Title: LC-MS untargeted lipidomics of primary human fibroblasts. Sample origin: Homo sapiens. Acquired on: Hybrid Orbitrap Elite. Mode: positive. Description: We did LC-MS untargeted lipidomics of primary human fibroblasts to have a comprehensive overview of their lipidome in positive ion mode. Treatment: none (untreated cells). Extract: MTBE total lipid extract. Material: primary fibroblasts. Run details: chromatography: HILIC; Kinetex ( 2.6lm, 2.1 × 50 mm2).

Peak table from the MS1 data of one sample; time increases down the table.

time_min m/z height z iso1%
6.75 482.405 5.7e3 - -
6.75 540.447 4.5e3 - -
6.75 283.191 3.8e3 - -
6.75 236.165 3.7e3 - -
6.77 237.170 1.4e4 - -
6.77 206.243 1.3e4 - -
6.77 494.811 9.7e3 - -
6.77 209.138 5.7e3 - -
6.77 310.231 5.6e3 - -
6.77 256.176 5.5e3 - -
6.77 244.206 4.7e3 - -
6.77 202.180 4.7e3 - -
6.77 397.295 4.5e3 - -
6.77 301.162 4.4e3 - -
6.77 266.233 4.3e3 - -
6.78 306.135 6.7e3 - -
6.78 438.379 6.7e3 - -
6.78 309.063 5.4e3 - -
6.78 907.259 4.9e3 - -
6.78 452.394 3.8e3 - -
6.78 1503.267 3.6e3 - -
6.79 277.144 6.6e3 - -
6.79 319.266 6.1e3 - -
6.79 251.201 5.4e3 - -
6.79 238.202 4.5e3 - -
6.81 315.178 8.7e3 - -
6.81 340.212 7.0e3 - -
6.81 282.228 4.7e3 - -
6.81 367.269 4.6e3 - -
6.81 279.232 4.6e3 - -
6.81 289.086 3.8e3 - -
6.82 287.077 1.2e4 - -
6.82 354.285 9.2e3 - -
6.82 492.405 7.4e3 - -
6.82 269.211 6.4e3 - -
6.82 344.035 5.0e3 - -
6.82 234.134 4.3e3 - -
6.84 407.056 8.3e3 - -
6.84 427.378 7.5e3 - -
6.84 437.345 5.3e3 - -
